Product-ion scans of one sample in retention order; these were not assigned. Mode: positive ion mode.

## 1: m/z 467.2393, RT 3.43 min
"m/z","RelativeIntensity"
"120.0784","0.773"
"129.0640","0.289"
"159.0870","0.284"
"176.1028","0.340"
"186.0868","0.239"
"187.1404","0.546"
"221.1250","0.477"
"223.0574","0.326"
"231.1060","1.000"
"249.1198","0.582"

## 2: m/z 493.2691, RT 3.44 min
"m/z","RelativeIntensity"
"98.0934","0.172"
"120.0509","0.144"
"155.1129","0.424"
"229.1970","0.252"
"251.0634","0.185"
"265.0798","0.844"
"266.0854","0.187"
"298.0607","0.215"
"464.2450","0.150"
"493.2706","1.000"

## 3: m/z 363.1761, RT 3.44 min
"m/z","RelativeIntensity"
"120.0779","0.455"
"123.0883","0.387"
"204.0957","0.456"
"235.0722","0.476"
"258.1432","0.562"
"275.1665","1.000"
"278.0508","0.560"
"293.0740","0.833"
"295.0882","0.931"
"321.0692","0.560"

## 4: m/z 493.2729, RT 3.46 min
"m/z","RelativeIntensity"
"155.1151","0.378"
"169.1333","0.196"
"212.1711","0.130"
"229.2012","0.228"
"251.0629","0.321"
"265.0811","0.958"
"266.0865","0.143"
"298.0598","0.199"
"464.2502","0.182"
"493.2733","1.000"

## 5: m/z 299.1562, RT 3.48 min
"m/z","RelativeIntensity"
"147.1218","0.238"
"173.0992","0.176"
"207.0770","0.257"
"235.0705","0.258"
"263.0651","0.163"
"278.0520","1.000"
"279.0569","0.201"
"293.0763","0.783"
"294.0785","0.220"
"295.0900","0.408"

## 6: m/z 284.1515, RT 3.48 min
"m/z","RelativeIntensity"
"108.0414","0.489"
"147.1203","1.000"
"156.0093","0.683"
"171.0414","0.249"
"207.0782","0.653"
"235.0710","0.341"
"237.0856","0.284"
"247.0708","0.368"
"263.0670","0.874"
"265.0815","0.736"

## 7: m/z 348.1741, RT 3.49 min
"m/z","RelativeIntensity"
"123.0896","0.339"
"171.0456","0.313"
"235.0676","0.501"
"237.0843","0.343"
"247.0774","0.389"
"263.0679","0.555"
"265.0824","0.928"
"275.1652","0.413"
"291.0640","1.000"
"301.1506","0.389"

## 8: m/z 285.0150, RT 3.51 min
"m/z","RelativeIntensity"
"92.0471","0.258"
"108.0423","0.967"
"109.0446","0.065"
"130.0133","0.241"
"147.1183","0.076"
"156.0076","1.000"
"157.0106","0.049"
"207.0759","0.046"
"263.0642","0.123"
"265.0788","0.080"

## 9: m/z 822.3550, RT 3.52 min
"m/z","RelativeIntensity"
"126.0513","0.822"
"138.0534","0.250"
"159.0901","0.218"
"186.0770","0.443"
"187.1017","0.396"
"204.0815","1.000"
"214.1122","0.301"
"288.1466","0.365"
"289.1460","0.216"
"486.2183","0.237"

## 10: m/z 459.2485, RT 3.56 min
"m/z","RelativeIntensity"
"122.0563","0.196"
"133.0767","1.000"
"134.0805","0.323"
"136.0632","0.196"
"144.1003","0.148"
"159.0757","0.166"
"175.0850","0.149"
"177.1018","0.436"
"178.0775","0.195"
"206.1023","0.164"

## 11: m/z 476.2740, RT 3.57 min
"m/z","RelativeIntensity"
"133.0772","0.377"
"145.0179","0.072"
"177.0418","0.104"
"177.0987","0.162"
"178.1058","0.043"
"221.0654","1.000"
"221.1237","0.058"
"222.0693","0.136"
"417.1251","0.086"
"459.2494","0.082"

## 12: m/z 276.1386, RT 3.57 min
"m/z","RelativeIntensity"
"114.0945","0.313"
"171.0330","0.334"
"189.0573","0.314"
"207.0656","0.510"
"219.0634","0.628"
"235.0571","0.491"
"237.0729","0.480"
"247.0583","0.397"
"263.0524","1.000"
"265.0675","0.852"

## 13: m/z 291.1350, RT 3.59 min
"m/z","RelativeIntensity"
"114.0911","0.214"
"131.1159","0.281"
"157.0927","0.369"
"207.0587","0.167"
"235.0514","0.315"
"263.0434","0.271"
"267.0741","0.296"
"277.0583","0.204"
"278.0292","1.000"
"279.0342","0.193"

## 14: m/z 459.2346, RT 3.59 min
"m/z","RelativeIntensity"
"130.0508","0.104"
"133.0722","1.000"
"134.0772","0.135"
"136.0630","0.141"
"158.0268","0.107"
"160.0562","0.085"
"177.0939","0.364"
"178.0675","0.170"
"178.0979","0.085"
"231.0568","0.093"

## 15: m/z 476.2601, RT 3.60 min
"m/z","RelativeIntensity"
"133.0724","0.896"
"177.0376","0.164"
"177.0938","0.544"
"178.0978","0.110"
"221.0581","1.000"
"221.1169","0.147"
"222.0625","0.250"
"283.1459","0.133"
"291.1290","0.098"
"459.2349","0.201"

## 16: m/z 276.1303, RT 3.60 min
"m/z","RelativeIntensity"
"131.1162","0.309"
"157.0924","0.426"
"171.0265","0.313"
"207.0597","0.322"
"219.0590","0.394"
"235.0514","0.569"
"237.0668","0.308"
"247.0507","0.379"
"263.0437","1.000"
"265.0595","0.934"

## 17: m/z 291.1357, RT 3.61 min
"m/z","RelativeIntensity"
"114.0917","0.260"
"131.1159","0.272"
"157.0921","0.469"
"201.0356","0.162"
"235.0514","0.352"
"263.0443","0.241"
"267.0751","0.236"
"277.0568","0.190"
"278.0298","1.000"
"279.0327","0.237"

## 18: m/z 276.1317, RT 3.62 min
"m/z","RelativeIntensity"
"114.0913","0.271"
"131.1158","0.377"
"157.0925","0.416"
"207.0598","0.408"
"219.0577","0.405"
"235.0518","0.525"
"237.0662","0.276"
"247.0506","0.469"
"263.0445","1.000"
"265.0599","0.852"

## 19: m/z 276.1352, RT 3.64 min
"m/z","RelativeIntensity"
"114.0919","0.236"
"131.1174","0.326"
"157.0943","0.361"
"207.0621","0.291"
"219.0614","0.445"
"235.0549","0.529"
"237.0700","0.303"
"247.0549","0.375"
"263.0476","1.000"
"265.0634","0.976"

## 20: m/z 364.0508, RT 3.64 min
"m/z","RelativeIntensity"
"112.0113","0.297"
"120.0703","0.141"
"123.0809","0.234"
"140.0407","1.000"
"172.0107","0.166"
"215.0135","0.171"
"219.1327","0.150"
"243.0049","0.295"
"252.0937","0.145"
"330.0650","0.159"

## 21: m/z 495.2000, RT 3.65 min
"m/z","RelativeIntensity"
"156.0581","0.046"
"159.0975","0.051"
"188.0539","0.127"
"235.0873","0.054"
"237.0947","0.047"
"306.1185","0.065"
"314.0673","0.052"
"437.1986","0.323"
"493.1687","0.046"
"495.1993","1.000"

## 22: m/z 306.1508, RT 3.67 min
"m/z","RelativeIntensity"
"98.0550","0.295"
"114.0967","0.297"
"131.1212","0.545"
"157.0990","1.000"
"201.0426","0.649"
"233.0456","0.262"
"250.0433","0.259"
"265.0681","0.526"
"292.0548","0.528"
"293.0607","0.733"

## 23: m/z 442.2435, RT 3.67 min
"m/z","RelativeIntensity"
"107.0418","0.127"
"205.1210","0.207"
"206.1052","1.000"
"207.1085","0.120"
"220.1179","0.082"
"276.1914","0.120"
"277.1753","0.099"
"294.1985","0.123"
"425.2185","0.083"
"442.2441","0.251"

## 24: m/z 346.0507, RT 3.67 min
"m/z","RelativeIntensity"
"128.0452","0.182"
"140.0443","0.442"
"141.0482","0.112"
"145.9991","0.154"
"173.0284","0.303"
"197.0239","0.161"
"209.0243","1.000"
"210.0276","0.110"
"215.0587","0.115"
"243.0105","0.236"

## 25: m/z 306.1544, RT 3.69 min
"m/z","RelativeIntensity"
"98.0556","0.248"
"114.0972","0.464"
"131.1228","0.381"
"157.0997","1.000"
"201.0451","0.422"
"205.0568","0.193"
"250.0522","0.210"
"265.0733","0.764"
"292.0597","0.354"
"293.0644","0.475"

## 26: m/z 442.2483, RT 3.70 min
"m/z","RelativeIntensity"
"107.0452","0.087"
"149.0525","0.087"
"205.1234","0.270"
"206.1074","1.000"
"207.1116","0.167"
"276.1924","0.105"
"277.1774","0.167"
"294.2001","0.098"
"425.2224","0.097"
"442.2491","0.289"

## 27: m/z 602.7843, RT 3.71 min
"m/z","RelativeIntensity"
"116.0645","0.728"
"157.0529","0.671"
"159.0669","0.323"
"175.0635","0.392"
"226.1432","1.000"
"228.0874","0.664"
"286.1216","0.359"
"315.1124","0.359"
"333.1228","0.419"
"472.2635","0.327"

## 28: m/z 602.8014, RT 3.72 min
"m/z","RelativeIntensity"
"102.0506","0.564"
"120.0776","0.526"
"157.0559","0.418"
"175.0670","0.560"
"226.1495","1.000"
"228.0921","0.876"
"246.1006","0.378"
"263.1375","0.383"
"313.1767","0.460"
"375.2339","0.389"

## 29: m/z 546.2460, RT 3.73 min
"m/z","RelativeIntensity"
"187.1028","0.255"
"191.0431","0.244"
"199.0667","0.307"
"199.1726","0.310"
"302.0767","0.337"
"312.1483","1.000"
"313.1455","0.280"
"320.0877","0.788"
"433.1604","0.533"
"518.2471","0.271"

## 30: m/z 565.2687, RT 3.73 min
"m/z","RelativeIntensity"
"120.0724","0.033"
"156.0080","0.045"
"237.0944","0.033"
"270.0935","0.032"
"285.0129","0.062"
"313.0732","0.036"
"313.1949","0.040"
"431.2059","0.037"
"456.1742","0.040"
"565.2684","1.000"

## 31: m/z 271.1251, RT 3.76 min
"m/z","RelativeIntensity"
"100.9892","0.360"
"145.0145","1.000"
"161.0591","0.485"
"163.0241","0.675"
"164.9959","0.685"
"189.0394","0.554"
"207.0497","0.565"
"233.0639","0.734"
"249.1100","0.577"
"271.1250","0.426"

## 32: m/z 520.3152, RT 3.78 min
"m/z","RelativeIntensity"
"133.0809","1.000"
"134.0838","0.069"
"175.0875","0.084"
"177.1059","0.469"
"178.1099","0.118"
"221.1282","0.086"
"265.1576","0.086"
"385.0800","0.069"
"503.2838","0.155"
"504.2917","0.076"

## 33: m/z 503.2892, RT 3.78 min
"m/z","RelativeIntensity"
"89.0571","0.126"
"123.0917","0.111"
"133.0808","1.000"
"177.1068","0.496"
"178.1116","0.126"
"181.0878","0.119"
"251.0787","0.304"
"311.0828","0.117"
"344.1377","0.122"
"472.1811","0.131"

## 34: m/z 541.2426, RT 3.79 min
"m/z","RelativeIntensity"
"120.0765","0.132"
"177.0442","0.128"
"199.0460","0.139"
"215.1269","0.161"
"295.0822","0.157"
"301.1024","0.119"
"376.0954","0.149"
"420.1428","0.187"
"539.2327","0.156"
"541.2422","1.000"

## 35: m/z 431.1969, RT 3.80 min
"m/z","RelativeIntensity"
"157.0734","0.378"
"159.0833","0.205"
"161.0931","0.189"
"195.0983","0.179"
"203.0733","1.000"
"207.0580","0.335"
"213.1215","0.173"
"225.0099","0.165"
"228.0568","0.170"
"311.1925","0.179"

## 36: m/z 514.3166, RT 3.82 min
"m/z","RelativeIntensity"
"130.0830","0.064"
"187.1047","1.000"
"187.1383","0.151"
"188.1078","0.086"
"197.1244","0.221"
"198.1289","0.066"
"215.1341","0.147"
"216.1349","0.064"
"300.1884","0.071"
"310.2077","0.083"

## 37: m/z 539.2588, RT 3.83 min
"m/z","RelativeIntensity"
"127.0315","0.053"
"215.1421","0.049"
"229.1533","0.054"
"240.1580","0.044"
"296.1073","0.057"
"315.1212","0.047"
"481.2581","0.221"
"482.2585","0.086"
"483.2241","0.048"
"539.2590","1.000"

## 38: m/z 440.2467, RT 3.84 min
"m/z","RelativeIntensity"
"120.0768","0.148"
"147.0419","0.704"
"149.0478","0.133"
"206.1135","1.000"
"215.1342","0.298"
"223.1382","0.213"
"277.1864","0.263"
"294.2086","0.134"
"295.2190","0.136"
"440.2481","0.174"

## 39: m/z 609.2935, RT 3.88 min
"m/z","RelativeIntensity"
"187.1013","0.018"
"188.1032","0.021"
"221.1091","0.018"
"266.1146","0.018"
"430.1790","0.018"
"438.1892","0.024"
"455.2664","0.018"
"576.3826","0.017"
"589.3028","0.017"
"609.2932","1.000"

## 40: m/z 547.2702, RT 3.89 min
"m/z","RelativeIntensity"
"133.0832","1.000"
"134.0856","0.142"
"136.0724","0.629"
"177.1073","0.450"
"233.0873","0.120"
"233.1220","0.147"
"244.1593","0.388"
"251.0962","0.135"
"279.0888","0.197"
"280.0898","0.116"

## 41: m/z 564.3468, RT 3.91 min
"m/z","RelativeIntensity"
"117.0888","0.070"
"131.0670","0.091"
"133.0822","1.000"
"134.0842","0.085"
"177.1070","0.686"
"178.1109","0.077"
"221.1349","0.161"
"265.1571","0.076"
"547.3201","0.260"
"548.3272","0.074"

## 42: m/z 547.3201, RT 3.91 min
"m/z","RelativeIntensity"
"117.0845","0.097"
"133.0821","1.000"
"134.0880","0.152"
"136.0712","0.338"
"175.0914","0.080"
"177.1077","0.564"
"244.1582","0.213"
"251.0933","0.110"
"279.0893","0.088"
"454.2939","0.082"

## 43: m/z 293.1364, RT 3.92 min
"m/z","RelativeIntensity"
"145.0136","0.545"
"161.0610","0.833"
"163.0253","0.570"
"189.0379","0.873"
"207.0481","0.793"
"233.0634","1.000"
"251.0745","0.650"
"271.1241","0.720"
"277.0887","0.520"
"293.1360","0.692"

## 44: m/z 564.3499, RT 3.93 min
"m/z","RelativeIntensity"
"133.0840","1.000"
"134.0854","0.113"
"175.0938","0.075"
"177.1085","0.699"
"178.1127","0.094"
"221.1333","0.121"
"265.1560","0.083"
"313.0584","0.083"
"327.1995","0.081"
"547.3262","0.172"

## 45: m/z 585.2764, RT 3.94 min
"m/z","RelativeIntensity"
"168.0629","0.130"
"175.0729","0.121"
"211.1016","0.134"
"229.1452","0.121"
"302.1245","0.136"
"402.2099","0.121"
"413.1382","0.121"
"431.1600","0.131"
"583.2737","0.147"
"585.2778","1.000"

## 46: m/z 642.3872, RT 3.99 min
"m/z","RelativeIntensity"
"187.1090","0.806"
"214.1566","0.382"
"225.1285","0.625"
"242.1500","0.416"
"300.1987","0.351"
"325.1903","1.000"
"326.1725","0.380"
"343.2000","0.576"
"438.2718","0.408"
"456.2950","0.371"

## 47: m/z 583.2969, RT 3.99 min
"m/z","RelativeIntensity"
"127.0234","0.077"
"187.1091","0.079"
"207.1223","0.094"
"217.1362","0.069"
"268.1247","0.073"
"279.1054","0.085"
"291.1188","0.089"
"525.2845","0.182"
"526.2889","0.105"
"583.2966","1.000"

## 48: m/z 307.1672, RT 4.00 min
"m/z","RelativeIntensity"
"122.0600","0.109"
"124.0757","0.128"
"136.0769","0.730"
"137.0784","0.132"
"138.0926","0.569"
"139.0960","0.091"
"152.0715","0.214"
"164.0709","1.000"
"165.0787","0.134"
"182.0802","0.095"

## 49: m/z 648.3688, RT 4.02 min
"m/z","RelativeIntensity"
"111.0417","0.328"
"133.0830","0.377"
"155.0671","1.000"
"177.1084","0.334"
"195.1148","0.228"
"199.0967","0.237"
"243.1156","0.213"
"245.1155","0.202"
"631.3354","0.325"
"632.3173","0.237"

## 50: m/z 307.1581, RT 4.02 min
"m/z","RelativeIntensity"
"122.0536","0.125"
"136.0726","0.402"
"137.0719","0.147"
"138.0892","0.476"
"152.0668","0.088"
"164.0667","1.000"
"165.0698","0.129"
"182.0716","0.092"
"192.0313","0.090"
"293.0563","0.091"

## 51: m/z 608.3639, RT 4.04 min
"m/z","RelativeIntensity"
"131.0667","0.084"
"133.0808","1.000"
"134.0854","0.087"
"177.1053","0.691"
"178.1083","0.118"
"221.1297","0.184"
"265.1536","0.071"
"591.3376","0.260"
"592.3408","0.113"
"608.3643","0.093"

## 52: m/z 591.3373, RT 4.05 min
"m/z","RelativeIntensity"
"131.0652","0.084"
"133.0809","1.000"
"134.0845","0.138"
"159.0912","0.058"
"175.0866","0.088"
"177.1054","0.650"
"178.1091","0.094"
"217.0786","0.058"
"221.1295","0.185"
"257.1001","0.059"

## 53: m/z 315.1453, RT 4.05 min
"m/z","RelativeIntensity"
"139.0468","0.416"
"145.0113","0.471"
"161.0574","0.389"
"189.0353","0.663"
"205.0806","0.361"
"207.0470","0.558"
"233.0602","0.879"
"251.0685","0.350"
"277.0861","0.542"
"315.1428","1.000"

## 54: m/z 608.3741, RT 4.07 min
"m/z","RelativeIntensity"
"131.0679","0.107"
"133.0832","1.000"
"134.0861","0.102"
"177.1071","0.689"
"178.1115","0.140"
"221.1370","0.216"
"265.1612","0.094"
"591.3467","0.182"
"592.3505","0.132"
"608.3737","0.088"

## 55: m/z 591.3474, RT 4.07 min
"m/z","RelativeIntensity"
"133.0827","1.000"
"136.0742","0.069"
"175.0917","0.064"
"177.1094","0.352"
"178.1093","0.064"
"181.0870","0.068"
"194.1107","0.064"
"200.0430","0.064"
"211.1382","0.075"
"221.1348","0.123"

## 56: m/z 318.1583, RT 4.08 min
"m/z","RelativeIntensity"
"107.0469","0.576"
"166.0817","0.500"
"180.0983","1.000"
"218.0896","0.599"
"227.1093","0.500"
"246.0577","0.546"
"247.1395","0.529"
"256.1216","0.500"
"257.1595","0.750"
"301.1593","0.535"

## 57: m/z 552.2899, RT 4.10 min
"m/z","RelativeIntensity"
"157.1081","0.202"
"180.1051","0.114"
"265.0843","1.000"
"266.0858","0.145"
"291.0620","0.428"
"404.1590","0.162"
"421.1810","0.120"
"509.2892","0.617"
"510.2917","0.250"
"552.2896","0.851"

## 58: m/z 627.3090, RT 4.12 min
"m/z","RelativeIntensity"
"139.0369","0.087"
"151.0385","0.061"
"217.1202","0.109"
"229.1487","0.072"
"234.1188","0.112"
"341.0800","0.092"
"565.1075","0.073"
"569.2900","0.095"
"624.0250","0.172"
"627.3102","1.000"

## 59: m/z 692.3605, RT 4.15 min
"m/z","RelativeIntensity"
"133.0770","1.000"
"155.0567","0.658"
"175.0862","0.307"
"177.1010","0.801"
"180.0879","0.301"
"217.0907","0.307"
"469.1859","0.292"
"675.3255","0.353"
"676.3293","0.324"
"692.3681","0.276"

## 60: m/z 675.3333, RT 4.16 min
"m/z","RelativeIntensity"
"133.0768","0.053"
"155.0622","0.071"
"156.0644","0.039"
"177.0970","0.041"
"205.0804","0.049"
"259.0360","0.039"
"337.1484","0.072"
"540.1345","0.042"
"554.2233","0.040"
"673.2963","1.000"

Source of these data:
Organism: Homo sapiens
Instrument: maXis
Preparation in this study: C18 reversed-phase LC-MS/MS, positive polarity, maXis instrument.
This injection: method: C18 LC-MS/MS, positive mode, maXis; material: stool; clinical group: inflammatory bowel disease
Study: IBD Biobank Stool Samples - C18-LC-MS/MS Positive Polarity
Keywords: Human, IBD, Stool
Repository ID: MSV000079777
